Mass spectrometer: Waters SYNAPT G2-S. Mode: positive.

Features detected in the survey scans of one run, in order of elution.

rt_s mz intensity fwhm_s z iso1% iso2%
711 768.123 3.1e2 2 - - -
711 619.320 3.0e2 1 - - -
711 422.346 2.6e2 3 - - -
711 980.592 4.8e2 3 - - -
711 283.263 4.4e2 2 - - -
711 297.238 3.6e2 1 - - -
711 592.259 2.6e2 4 - - -
711 413.265 2.2e2 2 - - -
711 611.361 3.8e2 2 - - -
711 513.425 3.8e2 1 - - -
711 409.283 3.7e2 6 - - -
711 327.078 3.5e2 1 - - -
711 1025.619 2.8e2 4 - - -
711 495.389 4.8e2 4 - - -
711 381.252 3.9e2 4 - - -
711 533.344 3.4e2 8 - - -
711 509.416 3.1e2 10 - - -
711 911.731 2.9e2 1 - - -
711 936.581 2.8e2 2 - - -
711 393.304 2.5e2 4 - - -
711 540.446 3.8e2 8 - - -
711 496.418 3.5e2 4 - - -
711 339.157 2.5e2 4 - - -
711 422.339 2.4e2 2 - - -
711 415.153 2.4e2 3 - - -
712 576.289 4.3e2 7 - - -
712 467.202 3.2e2 5 - - -
712 473.398 2.7e2 10 - - -
712 553.442 3.0e2 6 - - -
712 504.209 2.9e2 8 - - -
712 518.370 2.7e2 4 - - -
712 366.142 2.6e2 2 - - -
712 607.572 3.9e2 4 - - -
712 332.331 3.3e2 3 - - -
712 646.335 2.6e2 7 - - -
713 556.448 4.5e2 1 - - -
713 364.317 4.3e2 7 - - -
713 518.376 3.0e2 4 - - -
713 371.163 2.1e2 4 - - -
713 305.303 2.7e2 4 - - -
713 364.311 4.3e2 1 - - -
713 655.380 3.9e2 4 - - -
713 409.281 3.1e2 4 - - -
713 187.144 3.1e2 1 - - -
713 391.320 2.5e2 4 - - -
713 438.318 2.4e2 1 - - -
713 663.452 2.3e2 3 1 56 -
713 325.214 3.6e2 4 - - -
713 568.326 3.0e2 5 - - -
713 346.310 2.9e2 7 - - -
713 804.492 2.4e2 2 - - -
713 372.348 2.2e2 15 - - -
714 171.150 3.9e2 4 - - -
714 437.310 3.5e2 2 - - -
714 663.460 2.5e2 4 1 52 -
714 496.392 2.5e2 3 - - -
714 380.335 4.3e2 4 - - -
714 194.118 3.3e2 3 - - -
714 618.618 2.4e2 6 - - -
714 980.603 4.6e2 4 1 67 -
714 445.221 4.2e2 6 - - -
714 124.088 3.2e2 7 - - -
714 459.309 2.8e2 4 - - -
716 1020.366 3.3e2 8 - - -
716 524.304 4.8e2 4 - - -
716 399.355 3.2e2 5 - - -
716 425.369 3.6e2 3 - - -
716 371.324 3.2e2 3 - - -
716 584.474 3.2e2 7 - - -
716 597.472 2.4e2 3 - - -
716 241.235 2.4e2 3 - - -
716 557.446 5.0e2 3 - - -
716 332.333 3.1e2 3 - - -
716 663.327 2.8e2 5 - - -
716 200.201 2.7e2 13 - - -
716 366.280 2.4e2 1 - - -
716 980.592 4.6e2 3 - - -
716 601.475 4.0e2 2 - - -
716 623.296 3.1e2 1 - - -
716 343.296 2.4e2 2 - - -
717 577.301 4.4e2 1 - - -
717 1020.380 4.1e2 2 - - -
717 457.322 3.4e2 3 - - -
717 170.130 3.8e2 4 - - -
717 937.559 3.0e2 2 - - -
717 388.393 2.8e2 3 - - -
717 445.228 2.7e2 4 - - -
717 688.155 2.2e2 1 - - -
717 513.414 3.6e2 2 - - -
717 341.093 2.9e2 6 - - -
717 583.299 2.3e2 4 - - -
717 105.034 4.3e2 2 - - -
717 421.219 3.9e2 5 - - -
717 366.140 3.6e2 8 - - -
717 425.364 3.3e2 2 - - -
717 350.253 3.3e2 1 - - -
717 281.247 2.8e2 3 - - -
717 230.091 2.4e2 1 - - -
717 518.194 2.4e2 4 - - -
718 437.315 4.9e2 4 - - -
718 517.364 4.1e2 2 - - -
718 929.745 2.4e2 2 - - -
718 577.371 2.4e2 6 - - -
718 339.160 4.2e2 2 - - -
718 399.356 4.1e2 1 - - -
718 768.121 3.6e2 6 - - -
718 561.402 3.1e2 2 - - -
718 936.578 3.0e2 6 - - -
718 1024.623 2.7e2 4 - - -
718 611.361 4.3e2 3 - - -
718 601.469 3.1e2 8 - - -
718 523.298 4.7e2 1 - - -
718 443.207 4.3e2 8 - - -
718 894.551 3.7e2 5 - - -
718 663.452 2.8e2 2 - - -
718 457.320 2.6e2 2 - - -
718 981.597 2.5e2 2 - - -
718 605.424 4.0e2 6 - - -
718 332.329 3.2e2 3 - - -
719 937.572 4.9e2 4 - - -
719 577.515 3.6e2 2 - - -
719 568.332 3.1e2 2 - - -
719 716.444 2.9e2 3 - - -
719 373.310 2.9e2 4 - - -
719 569.303 2.4e2 6 - - -
719 401.265 2.3e2 4 - - -
719 371.329 2.2e2 4 - - -
719 732.547 4.5e2 2 - - -
719 305.304 2.4e2 1 - - -
719 479.279 4.2e2 2 - - -
719 688.518 3.7e2 4 - - -
719 911.728 2.9e2 4 - - -
719 433.332 2.6e2 6 - - -
719 151.097 5.0e2 2 - - -
719 627.331 3.4e2 1 - - -
719 850.525 3.2e2 7 - - -
719 524.308 2.7e2 1 - - -
719 539.418 2.3e2 3 - - -
719 400.341 2.2e2 8 - - -
720 473.324 3.1e2 3 - - -
720 354.284 3.1e2 7 - - -
720 892.559 2.9e2 2 - - -
720 467.371 2.9e2 2 - - -
720 804.472 2.6e2 1 - - -
720 633.638 2.4e2 2 - - -
720 313.236 2.3e2 3 - - -
720 415.320 4.3e2 2 - - -
720 140.002 4.1e2 2 - - -
720 171.150 3.6e2 3 - - -
720 620.316 3.0e2 3 - - -
720 343.299 2.8e2 3 - - -
720 622.334 2.3e2 3 - - -
720 443.201 3.8e2 3 - - -
720 343.228 3.7e2 2 - - -
720 474.348 3.1e2 1 - - -
720 929.742 2.8e2 4 - - -
721 522.601 2.2e2 2 - - -
721 489.320 2.3e2 6 - - -
721 261.127 2.2e2 3 - - -
721 495.397 2.1e2 3 - - -
721 577.309 4.8e2 5 - - -
721 381.254 4.5e2 4 - - -
721 805.482 4.2e2 3 - - -
721 981.600 2.8e2 2 - - -
721 1056.365 2.8e2 3 - - -
721 1020.372 2.7e2 4 - - -
721 600.505 4.1e2 2 - - -
721 343.293 3.4e2 2 - - -
721 689.520 2.5e2 2 - - -
721 413.289 2.4e2 4 - - -
721 335.277 3.9e2 5 - - -
721 364.315 3.7e2 2 - - -
721 463.331 3.0e2 1 - - -
721 199.073 2.5e2 7 - - -
721 928.710 2.4e2 3 - - -
722 663.454 2.2e2 3 - - -
722 473.398 3.8e2 2 - - -
722 381.250 3.1e2 4 - - -
722 518.696 4.2e2 5 - - -
722 187.144 2.6e2 5 - - -
722 425.374 2.6e2 3 - - -
722 281.249 2.4e2 4 - - -
722 649.447 2.1e2 5 - - -
723 422.336 2.5e2 2 - - -
723 584.473 2.4e2 5 - - -
723 386.297 2.2e2 4 - - -
723 716.437 4.1e2 5 1 47 -
723 427.307 3.6e2 3 - - -
723 469.395 3.0e2 5 - - -
723 440.359 2.8e2 6 - - -
723 192.161 2.4e2 2 - - -
723 384.336 2.4e2 6 - - -
723 327.079 2.3e2 2 - - -
723 672.416 2.2e2 2 - - -
723 163.076 4.9e2 11 - - -
723 327.234 2.3e2 3 - - -
723 628.387 2.3e2 2 - - -
723 405.260 3.9e2 2 - - -
723 422.237 3.9e2 5 - - -
723 425.368 2.8e2 6 - - -
